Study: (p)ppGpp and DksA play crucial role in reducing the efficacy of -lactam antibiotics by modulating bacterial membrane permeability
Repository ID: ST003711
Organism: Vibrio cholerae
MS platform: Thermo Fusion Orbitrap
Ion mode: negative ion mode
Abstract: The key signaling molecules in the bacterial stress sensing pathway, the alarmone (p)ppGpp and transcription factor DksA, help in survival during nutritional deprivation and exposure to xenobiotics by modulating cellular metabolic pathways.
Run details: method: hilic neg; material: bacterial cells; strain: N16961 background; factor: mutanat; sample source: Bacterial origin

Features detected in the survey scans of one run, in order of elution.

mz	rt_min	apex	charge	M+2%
171.0661	1.35	1.3e4	-	-
141.9967	1.35	1.0e4	-	-
127.0763	1.35	1.0e4	-	-
158.0457	1.35	8.0e3	-	-
526.2111	1.38	5.5e4	-	-
314.2088	1.38	4.5e4	-	-
524.1954	1.38	4.0e4	-	-
224.1657	1.38	3.4e4	-	-
172.0978	1.38	3.4e4	-	-
83.0500	1.38	2.7e4	-	-
552.2268	1.38	2.4e4	-	-
526.1931	1.38	1.4e4	-	-
85.0293	1.38	1.0e4	-	-
261.1280	1.38	9.2e3	-	-
145.0141	1.38	7.5e3	-	-
511.3502	1.38	7.3e3	-	-
232.9755	1.41	4.3e4	-	-
115.9205	1.41	3.3e4	-	-
600.3901	1.41	3.2e4	-	-
187.0248	1.41	2.4e4	-	-
117.0555	1.41	2.2e4	-	-
398.2662	1.41	1.3e4	-	-
164.0716	1.41	7.3e3	-	-
95.0249	1.41	7.2e3	-	-
169.8772	1.41	5.8e3	-	-
143.9155	1.44	5.1e4	-	-
356.1036	1.44	2.8e4	-	-
234.9759	1.44	2.5e4	-	-
201.0255	1.44	2.0e4	-	-
261.1378	1.44	1.7e4	-	-
342.0879	1.44	1.3e4	-	-
285.1822	1.44	1.3e4	-	-
236.9713	1.44	1.0e4	-	-
271.1666	1.44	9.5e3	-	-
218.9598	1.44	9.0e3	-	-
140.9860	1.44	8.3e3	-	-
263.1403	1.44	7.7e3	-	-
332.0592	1.47	4.6e4	1	30
134.0471	1.47	3.5e4	-	-
160.9412	1.47	3.0e4	-	-
202.9874	1.47	2.9e4	-	-
99.9256	1.47	2.3e4	-	-
134.9433	1.47	1.9e4	-	-
91.0035	1.47	1.8e4	-	-
179.0381	1.47	1.7e4	-	-
296.0825	1.47	1.4e4	-	-
231.9504	1.47	1.3e4	-	-
130.0872	1.47	1.0e4	-	-
292.8377	1.47	9.7e3	-	-
276.8248	1.47	9.7e3	-	-
170.9700	1.47	9.5e3	-	-
171.9469	1.47	7.7e3	-	-
745.5029	1.47	6.9e3	-	-
187.0099	1.47	6.8e3	-	-
116.0715	1.47	6.8e3	-	-
118.9694	1.47	6.7e3	-	-
254.9680	1.47	6.2e3	-	-
645.4505	1.47	5.8e3	-	-
174.0230	1.50	5.4e4	-	-
162.0784	1.50	3.3e4	-	-
294.1210	1.50	2.1e4	-	-
133.0505	1.50	1.7e4	-	-
300.8693	1.50	1.4e4	-	-
119.0168	1.50	1.3e4	-	-
112.9878	1.50	1.1e4	-	-
229.9889	1.50	1.1e4	-	-
131.0348	1.50	9.4e3	-	-
184.9858	1.50	9.4e3	-	-
227.0050	1.50	9.0e3	-	-
124.0402	1.50	8.4e3	-	-
282.8089	1.50	8.4e3	-	-
266.7961	1.50	8.4e3	-	-
280.8117	1.50	8.2e3	-	-
162.9381	1.50	8.1e3	-	-
256.9456	1.50	8.0e3	-	-
88.0402	1.50	7.0e3	-	-
717.4719	1.50	6.9e3	-	-
240.9524	1.50	6.9e3	-	-
257.9845	1.50	6.7e3	-	-
233.9788	1.50	6.3e3	-	-
333.0982	1.50	6.0e3	-	-
187.9602	1.50	4.9e3	-	-
132.9463	1.53	5.5e4	-	-
118.9181	1.53	4.2e4	-	-
247.9557	1.53	2.7e4	-	-
340.1265	1.53	2.7e4	-	-
116.9723	1.53	2.1e4	-	-
102.9566	1.53	2.0e4	-	-
87.0450	1.53	1.9e4	-	-
137.9178	1.53	1.1e4	-	-
106.0409	1.53	1.1e4	-	-
231.9815	1.53	1.1e4	-	-
93.0344	1.53	1.0e4	-	-
268.7932	1.53	1.0e4	-	-
249.9528	1.53	8.8e3	-	-
240.7983	1.53	8.2e3	-	-
167.8775	1.53	8.0e3	-	-
272.0003	1.53	7.8e3	-	-
398.8465	1.53	7.3e3	-	-
104.9537	1.53	7.3e3	-	-
172.9578	1.53	6.7e3	-	-
248.1739	1.53	6.4e3	-	-
372.6897	1.53	5.5e3	-	-
317.0992	1.55	3.9e4	-	-
117.9285	1.55	3.2e4	-	-
120.9276	1.55	2.4e4	-	-
303.0836	1.55	2.1e4	-	-
142.0201	1.55	1.4e4	-	-
290.8405	1.55	1.2e4	-	-
257.0781	1.55	1.1e4	-	-
135.9708	1.55	1.1e4	-	-
109.0406	1.55	1.1e4	-	-
158.9950	1.55	1.0e4	-	-
324.9137	1.55	9.8e3	-	-
314.8850	1.55	9.2e3	-	-
500.6587	1.55	8.0e3	-	-
118.9267	1.55	7.8e3	-	-
374.8020	1.55	7.2e3	-	-
388.6638	1.55	6.4e3	-	-
346.9284	1.55	6.3e3	-	-
762.3169	1.55	5.8e3	-	-
356.7416	1.55	5.7e3	-	-
238.8011	1.55	5.6e3	-	-
123.9019	1.55	5.5e3	-	-
386.6665	1.55	5.1e3	-	-
135.9208	1.58	3.3e4	-	-
213.8799	1.58	1.3e4	-	-
134.8648	1.58	1.1e4	-	-
146.9658	1.58	9.9e3	-	-
359.7160	1.58	9.5e3	-	-
143.0348	1.58	9.3e3	-	-
91.0300	1.58	7.5e3	-	-
342.7259	1.58	7.0e3	-	-
380.8894	1.58	6.8e3	-	-
118.0409	1.58	5.2e3	-	-
348.9252	1.58	5.0e3	-	-
158.9116	1.58	4.9e3	-	-
155.8655	1.61	5.6e4	-	-
96.9696	1.61	4.3e4	-	-
259.8163	1.61	4.1e4	-	-
119.9468	1.61	3.5e4	-	-
390.6555	1.61	2.7e4	-	-
464.5880	1.61	2.4e4	-	-
138.0559	1.61	2.4e4	-	-
241.0831	1.61	1.9e4	-	-
616.4480	1.61	1.7e4	-	-
320.0737	1.61	1.7e4	-	-
690.3807	1.61	1.7e4	-	-
538.5207	1.61	1.6e4	-	-
114.9339	1.61	1.5e4	-	-
98.9667	1.61	1.5e4	-	-
708.3520	1.61	1.4e4	-	-
201.8020	1.61	1.3e4	-	-
986.1117	1.61	1.3e4	-	-
688.3837	1.61	1.3e4	-	-
692.3781	1.61	1.1e4	-	-
618.4454	1.61	1.1e4	-	-
124.0515	1.61	1.1e4	-	-
990.1057	1.61	1.0e4	-	-
154.8686	1.61	9.4e3	-	-
121.9439	1.61	9.4e3	-	-
764.3127	1.61	9.2e3	-	-
766.3103	1.61	8.6e3	-	-
988.1085	1.61	8.4e3	-	-
190.8611	1.61	7.9e3	-	-
686.3869	1.61	7.2e3	-	-
158.1266	1.61	6.0e3	-	-
213.1860	1.61	5.8e3	-	-
480.5622	1.64	5.4e4	-	-
484.5568	1.64	5.2e4	-	-
318.7202	1.64	4.4e4	-	-
556.4920	1.64	4.2e4	-	-
242.7904	1.64	4.0e4	-	-
314.7259	1.64	3.7e4	-	-
410.6241	1.64	3.6e4	-	-
404.6324	1.64	3.6e4	-	-
558.4893	1.64	3.5e4	-	-
554.4949	1.64	3.2e4	-	-
466.5854	1.64	2.9e4	-	-
176.0386	1.64	2.7e4	-	-
540.5180	1.64	2.7e4	-	-
392.6528	1.64	2.7e4	-	-
262.7589	1.64	2.6e4	-	-
231.0446	1.64	2.6e4	-	-
240.7932	1.64	2.6e4	-	-
630.4249	1.64	2.3e4	-	-
320.7175	1.64	2.2e4	-	-
478.5651	1.64	2.1e4	-	-
704.3576	1.64	2.0e4	-	-
706.3544	1.64	2.0e4	-	-
560.4867	1.64	2.0e4	-	-
632.4218	1.64	2.0e4	-	-
542.5154	1.64	1.9e4	-	-
614.4508	1.64	1.9e4	-	-
468.5827	1.64	1.9e4	-	-
486.5542	1.64	1.8e4	-	-
244.7874	1.64	1.8e4	-	-
128.9990	1.64	1.6e4	-	-
136.8928	1.64	1.6e4	-	-
168.8575	1.64	1.5e4	-	-
634.4197	1.64	1.5e4	-	-
192.0336	1.64	1.5e4	-	-
394.6499	1.64	1.5e4	-	-
628.4276	1.64	1.4e4	-	-
300.7491	1.64	1.3e4	-	-
412.6215	1.64	1.3e4	-	-
155.9110	1.64	1.3e4	-	-
338.6889	1.64	1.2e4	-	-
301.1043	1.64	1.2e4	-	-
544.5128	1.64	1.1e4	-	-
702.3602	1.64	1.0e4	-	-
710.3490	1.64	8.5e3	-	-
160.8436	1.64	8.4e3	-	-
782.2844	1.64	8.1e3	-	-
134.8659	1.64	6.9e3	-	-
186.0408	1.64	6.5e3	-	-
298.7520	1.64	6.0e3	-	-
160.9113	1.64	5.1e3	-	-
164.8361	1.67	5.3e4	-	-
132.9000	1.67	5.0e4	-	-
186.8285	1.67	3.5e4	-	-
137.8917	1.67	3.5e4	-	-
222.9681	1.67	3.1e4	-	-
128.8920	1.67	3.0e4	-	-
166.8346	1.67	3.0e4	-	-
164.8378	1.67	2.6e4	-	-
96.9220	1.67	2.3e4	-	-
166.9837	1.67	2.2e4	-	-
100.9335	1.67	2.1e4	-	-
144.9233	1.67	1.6e4	-	-
170.9968	1.67	1.6e4	-	-
166.8605	1.67	1.6e4	-	-
329.1527	1.67	1.5e4	-	-
210.9316	1.67	1.4e4	-	-
168.8320	1.67	1.4e4	-	-
220.0286	1.67	1.3e4	-	-
267.0214	1.67	1.2e4	-	-
185.0568	1.67	1.2e4	-	-
158.8466	1.67	1.1e4	-	-
161.8422	1.67	9.4e3	-	-
780.2872	1.67	9.0e3	-	-
349.1062	1.67	9.0e3	-	-
312.1722	1.67	8.9e3	-	-
132.9233	1.67	8.5e3	-	-
326.1879	1.67	8.3e3	-	-
221.9706	1.67	7.4e3	-	-
382.8864	1.67	6.5e3	-	-
116.9207	1.67	6.5e3	-	-
248.9735	1.67	6.4e3	-	-
140.0352	1.67	5.5e3	-	-
209.9997	1.67	5.4e3	-	-
116.0796	1.67	5.1e3	-	-
112.8969	1.70	4.4e4	-	-
208.9346	1.70	3.2e4	-	-
146.8666	1.70	2.9e4	-	-
130.8890	1.70	2.2e4	-	-
181.0506	1.70	1.2e4	-	-
335.0765	1.70	8.7e3	-	-
148.8637	1.70	8.3e3	-	-
197.0568	1.70	8.3e3	-	-
114.8940	1.70	8.2e3	-	-
138.8899	1.70	8.1e3	-	-
364.2990	1.70	7.3e3	-	-
320.0657	1.70	6.7e3	-	-
159.8450	1.70	6.5e3	-	-
178.8429	1.70	6.0e3	-	-
407.2209	1.70	5.8e3	-	-
144.8696	1.73	2.9e4	-	-
166.8349	1.73	2.7e4	-	-
202.9605	1.73	1.3e4	-	-
336.2678	1.73	1.2e4	-	-
161.0091	1.73	1.0e4	-	-
300.1931	1.73	9.4e3	-	-
159.9391	1.73	9.0e3	-	-
173.0041	1.73	7.7e3	-	-
111.0053	1.76	9.7e3	-	-
146.9965	1.79	4.0e4	-	-
308.2364	1.79	3.4e4	-	-
112.0168	1.79	2.1e4	-	-
844.3171	1.79	1.6e4	-	-
148.9936	1.79	1.3e4	-	-
310.2335	1.79	1.1e4	-	-
848.4716	1.79	8.9e3	-	-
166.0509	1.82	3.4e4	-	-
216.9055	1.82	1.8e4	-	-
214.9085	1.82	1.3e4	-	-
843.7386	1.82	1.2e4	-	-
506.6332	1.82	6.8e3	-	-
336.1698	1.82	5.3e3	-	-
843.9858	1.82	5.1e3	-	-
666.3084	1.85	8.3e3	-	-
483.9192	1.85	5.9e3	-	-
473.4541	1.85	5.8e3	-	-
846.9794	1.88	1.1e4	2	-
791.3141	1.88	8.1e3	-	-
299.0735	1.88	8.1e3	-	-
265.0413	1.91	2.4e4	-	-
702.3096	1.91	1.8e4	-	-
161.9051	1.91	1.5e4	-	-
703.6410	1.91	1.0e4	-	-
819.6732	1.94	1.5e4	-	-
701.6441	1.94	1.3e4	-	-
667.6398	1.94	9.3e3	-	-
218.9026	1.94	8.3e3	-	-
161.0455	1.94	7.5e3	-	-
844.9827	1.97	1.7e4	-	-
749.0023	1.97	1.3e4	-	-
951.7419	1.97	1.0e4	-	-
842.9859	2.00	1.9e4	-	-
931.2618	2.00	1.6e4	-	-
700.9780	2.00	1.5e4	-	-
844.2372	2.00	1.3e4	2	-
986.3254	2.00	1.0e4	-	-
948.2470	2.00	9.9e3	2	-
879.6528	2.00	8.0e3	-	-
676.9997	2.03	3.4e4	-	-
841.7411	2.03	1.5e4	-	-
163.9021	2.03	1.5e4	-	-
643.6617	2.03	1.2e4	-	-
842.3196	2.03	1.0e4	-	-
918.0113	2.03	9.8e3	-	-
137.0355	2.06	2.8e4	-	-
765.3386	2.06	2.8e4	-	-
678.3309	2.06	2.7e4	-	-
300.0671	2.06	2.3e4	-	-
731.3342	2.06	2.2e4	-	-
838.3399	2.06	2.0e4	-	-
764.0072	2.06	1.8e4	-	-
768.6668	2.06	1.6e4	-	-
984.0089	2.06	1.5e4	-	-
728.6715	2.06	1.4e4	-	-
876.0052	2.06	1.4e4	-	-
804.0029	2.06	1.3e4	-	-
928.3425	2.06	1.2e4	-	-
985.6587	2.06	1.2e4	-	-
925.0142	2.06	1.1e4	-	-
274.4828	2.06	1.0e4	-	-
607.6600	2.06	1.0e4	-	-
893.0070	2.06	9.7e3	-	-
405.9922	2.06	9.2e3	-	-
986.9911	2.06	8.7e3	-	-
903.7611	2.06	8.6e3	-	-
479.9917	2.09	2.3e4	-	-
948.0068	2.09	1.8e4	-	-
640.3331	2.09	1.7e4	-	-
748.3364	2.09	1.3e4	-	-
695.0006	2.09	1.3e4	-	-
950.2438	2.09	1.2e4	-	-
930.2629	2.09	1.2e4	-	-
443.9903	2.09	1.0e4	-	-
840.3375	2.09	9.8e3	-	-
988.9884	2.09	9.3e3	-	-
850.7588	2.09	8.8e3	-	-
704.3066	2.09	7.7e3	-	-
766.6696	2.12	3.4e4	-	-
500.9879	2.12	3.3e4	-	-
834.0128	2.12	3.1e4	-	-
840.6697	2.12	3.1e4	3	-
480.6575	2.12	3.1e4	-	-
834.6785	2.12	2.9e4	3	-
302.9814	2.12	2.7e4	-	-
942.0158	2.12	2.5e4	2	-
782.3406	2.12	2.5e4	-	-
658.0005	2.12	2.3e4	-	-
697.9961	2.12	2.3e4	-	-
801.3402	2.12	2.3e4	-	-
838.2561	2.12	2.1e4	-	-
606.3286	2.12	2.0e4	-	-
842.7394	2.12	1.8e4	2	-
463.6552	2.12	1.8e4	-	-
927.6769	2.12	1.7e4	-	-
622.6649	2.12	1.5e4	-	-
836.3423	2.12	1.5e4	-	-
427.6542	2.12	1.5e4	-	-
426.9884	2.12	1.5e4	-	-
587.9955	2.12	1.4e4	-	-
732.6656	2.12	1.3e4	-	-
514.6616	2.12	1.3e4	3	-
786.0017	2.12	1.2e4	-	-
409.3207	2.12	1.2e4	-	-
570.9930	2.12	1.2e4	-	-
839.7540	2.12	1.1e4	-	-
304.9785	2.12	1.0e4	-	-
909.3425	2.12	1.0e4	-	-
596.4961	2.12	8.2e3	-	-
720.4912	2.12	7.7e3	-	-
693.3360	2.15	5.3e4	1	-
783.0062	2.15	4.3e4	-	-
659.3322	2.15	3.2e4	-	-
500.3223	2.15	3.1e4	-	-
766.0043	2.15	3.0e4	-	-
785.6689	2.15	2.8e4	-	-
874.0079	2.15	2.6e4	-	-
481.3229	2.15	2.6e4	-	-
872.0105	2.15	2.5e4	-	-
729.3376	2.15	2.3e4	-	-
730.6687	2.15	2.3e4	-	-
872.6760	2.15	2.3e4	-	-
875.3394	2.15	2.0e4	-	-
890.5108	2.15	2.0e4	2	-
